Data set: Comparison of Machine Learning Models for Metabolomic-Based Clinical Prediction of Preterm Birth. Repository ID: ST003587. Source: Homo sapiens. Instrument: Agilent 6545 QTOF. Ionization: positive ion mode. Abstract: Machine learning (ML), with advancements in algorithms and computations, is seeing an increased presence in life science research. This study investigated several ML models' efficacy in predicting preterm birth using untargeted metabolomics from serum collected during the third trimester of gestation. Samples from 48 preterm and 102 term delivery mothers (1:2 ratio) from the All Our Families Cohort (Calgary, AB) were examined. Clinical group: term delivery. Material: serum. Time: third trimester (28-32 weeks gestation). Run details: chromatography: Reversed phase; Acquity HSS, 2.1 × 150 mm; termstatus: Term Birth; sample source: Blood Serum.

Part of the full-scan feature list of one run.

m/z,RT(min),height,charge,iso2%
470.778,6.87,6.1e2,-,-
315.177,6.88,2.7e3,1,-
134.554,6.88,5.3e2,-,-
470.276,6.90,1.1e3,-,-
264.158,6.90,8.4e2,-,-
492.289,6.90,8.3e2,-,-
259.054,6.91,9.8e2,-,-
301.198,6.91,2.5e3,-,-
238.148,6.91,9.1e2,-,-
146.565,6.91,5.5e2,-,-
411.227,6.91,4.9e2,-,-
271.151,6.92,1.7e3,-,-
230.175,6.92,1.5e3,-,-
157.122,6.92,1.2e3,-,-
447.271,6.92,7.2e2,-,-
202.120,6.92,6.3e2,-,-
302.044,6.92,5.2e2,-,-
492.791,6.92,4.7e2,-,-
125.096,6.92,1.5e3,-,-
449.211,6.92,1.2e3,-,-
287.079,6.92,7.1e2,-,-
443.194,6.92,6.0e2,-,-
326.051,6.92,5.9e2,-,-
107.085,6.92,5.6e2,-,-
219.097,6.92,5.3e2,-,-
241.075,6.93,3.2e3,1,-
132.549,6.93,1.4e3,-,-
222.101,6.93,1.3e3,-,-
142.056,6.93,1.0e3,-,-
203.128,6.93,8.1e2,-,-
282.101,6.93,8.0e2,-,-
153.091,6.93,7.5e2,-,-
112.036,6.93,7.3e2,-,-
291.119,6.93,6.3e2,-,-
244.190,6.94,2.3e3,1,-
205.084,6.94,6.5e2,-,-
226.180,6.94,2.9e3,-,-
137.096,6.94,5.2e2,-,-
219.138,6.94,4.8e2,-,-
536.314,6.95,5.0e2,-,-
223.094,6.96,1.1e3,-,-
158.154,6.96,1.1e3,-,-
514.302,6.96,6.3e2,2,-
279.039,6.97,9.1e2,-,-
193.120,6.97,6.6e2,-,-
323.145,6.97,5.2e2,-,-
423.199,6.97,4.9e2,-,-
355.208,6.97,4.8e2,-,-
433.239,6.98,6.8e2,-,-
279.120,6.98,6.1e2,-,-
163.039,6.98,4.7e2,-,-
313.161,6.98,1.8e3,-,-
256.130,6.98,7.9e2,-,-
265.104,6.99,1.4e3,-,-
337.161,7.00,4.7e2,-,-
169.086,7.00,1.2e3,-,-
195.099,7.00,6.3e2,-,-
259.130,7.01,6.7e2,-,-
237.109,7.02,1.6e3,-,-
151.148,7.02,6.3e2,-,-
209.151,7.03,1.3e3,-,-
253.140,7.03,1.6e3,-,-
167.107,7.03,6.8e2,-,-
207.099,7.03,5.0e2,-,-
101.950,7.04,1.5e3,-,-
186.149,7.04,1.2e3,-,-
123.117,7.04,5.3e2,-,-
121.101,7.04,5.0e2,-,-
337.197,7.04,4.8e2,-,-
233.114,7.05,3.1e3,1,-
249.146,7.07,1.8e3,-,-
236.162,7.07,9.5e2,-,-
313.197,7.07,8.4e2,-,-
292.152,7.08,7.9e2,-,-
292.190,7.08,6.3e2,-,-
491.315,7.08,9.7e2,-,-
223.130,7.09,4.9e2,-,-
104.008,7.09,4.8e2,-,-
253.104,7.09,1.4e3,-,-
291.120,7.09,1.4e3,-,-
72.937,7.09,4.8e2,-,-
461.271,7.09,4.7e2,-,-
579.370,7.10,1.6e3,-,-
535.344,7.10,1.2e3,1,-
624.399,7.10,6.2e2,-,-
219.099,7.10,7.6e2,-,-
367.720,7.10,6.1e2,-,-
251.161,7.11,9.3e2,-,-
285.203,7.11,7.6e2,-,-
122.964,7.12,5.9e2,-,-
667.422,7.12,1.8e3,-,-
623.396,7.13,1.8e3,-,-
389.733,7.13,7.6e2,-,-
279.120,7.13,6.7e2,-,-
171.137,7.13,6.7e2,-,-
253.177,7.13,1.8e3,1,-
367.218,7.13,1.4e3,-,-
153.127,7.13,8.3e2,-,-
186.956,7.14,8.4e2,-,-
668.425,7.14,6.5e2,-,-
535.287,7.14,5.8e2,-,-
255.156,7.14,4.8e2,-,-
341.193,7.15,2.5e3,1,-
389.233,7.15,2.1e3,-,-
490.297,7.15,2.1e3,-,-
423.201,7.15,5.3e2,-,-
411.245,7.15,2.1e3,2,-
711.448,7.15,1.2e3,-,-
145.065,7.15,1.0e3,-,-
142.041,7.15,6.6e2,-,-
185.057,7.15,5.2e2,-,-
799.500,7.15,5.1e2,-,-
163.075,7.16,2.9e3,1,-
117.070,7.16,6.0e2,-,-
121.528,7.17,5.4e2,-,-
755.474,7.17,7.6e2,1,-
123.081,7.17,5.5e2,-,-
376.126,7.18,6.6e2,-,-
313.132,7.18,2.8e3,1,-
227.059,7.18,1.5e3,-,-
301.198,7.18,9.1e2,-,-
587.308,7.18,6.4e2,-,-
203.094,7.18,5.3e2,-,-
404.125,7.18,5.3e2,-,-
571.344,7.19,3.1e3,1,-
263.161,7.19,2.5e3,1,-
593.326,7.19,2.2e3,1,-
158.154,7.19,1.7e3,-,-
359.137,7.19,1.3e3,-,-
294.158,7.19,1.3e3,2,-
320.182,7.19,7.2e2,-,-
328.096,7.19,7.2e2,-,-
125.096,7.19,7.1e2,-,-
398.108,7.19,6.1e2,-,-
171.101,7.19,5.8e2,-,-
373.218,7.19,2.1e3,1,-
477.285,7.19,1.7e3,-,-
382.143,7.19,1.3e3,-,-
239.163,7.19,8.8e2,-,-
455.271,7.20,2.0e3,2,-
321.166,7.20,6.5e2,-,-
243.136,7.20,6.2e2,-,-
311.145,7.20,5.0e2,-,-
433.259,7.20,2.3e3,2,-
648.334,7.20,2.3e3,1,-
332.653,7.21,1.5e3,2,-
444.280,7.21,4.9e2,-,-
499.297,7.22,1.3e3,-,-
353.193,7.22,4.6e2,-,-
251.125,7.23,1.4e3,-,-
477.785,7.23,7.6e2,-,-
488.302,7.23,5.1e2,-,-
466.313,7.23,5.0e2,-,-
521.311,7.24,1.1e3,-,-
285.166,7.24,8.6e2,-,-
499.799,7.24,7.0e2,-,-
181.086,7.24,4.9e2,-,-
217.120,7.24,8.7e2,-,-
565.336,7.24,5.3e2,-,-
478.351,7.25,5.1e2,-,-
266.146,7.25,1.1e3,-,-
241.141,7.26,2.9e3,1,-
131.002,7.26,2.6e3,-,-
320.100,7.26,2.1e3,-,-
219.159,7.26,2.0e3,-,-
263.122,7.26,2.0e3,-,-
291.156,7.26,1.3e3,1,-
170.083,7.26,1.0e3,-,-
347.207,7.26,8.4e2,-,-
150.072,7.26,8.2e2,-,-
521.811,7.26,5.3e2,-,-
327.140,7.26,1.3e3,-,-
172.028,7.26,1.2e3,-,-
185.154,7.26,1.0e3,-,-
57.069,7.26,8.4e2,-,-
313.097,7.26,7.4e2,-,-
175.080,7.26,5.1e2,-,-
446.279,7.26,5.0e2,-,-
127.112,7.27,1.7e3,-,-
345.223,7.27,1.2e3,-,-
188.000,7.27,7.0e2,-,-
109.101,7.28,7.0e2,-,-
543.323,7.28,6.8e2,-,-
209.114,7.28,1.2e3,-,-
440.247,7.28,4.8e2,-,-
445.276,7.29,2.3e3,-,-
418.234,7.29,4.7e2,-,-
462.261,7.30,5.9e2,-,-
325.162,7.30,5.2e2,-,-
219.173,7.31,5.1e2,-,-
265.177,7.31,2.9e3,-,-
247.130,7.31,9.2e2,-,-
267.156,7.31,8.0e2,-,-
389.249,7.32,2.2e3,-,-
433.274,7.33,1.8e3,1,-
123.117,7.33,5.6e2,-,-
70.991,7.34,5.4e2,-,-
378.151,7.34,7.4e2,-,-
167.143,7.35,1.2e3,-,-
255.156,7.35,1.1e3,-,-
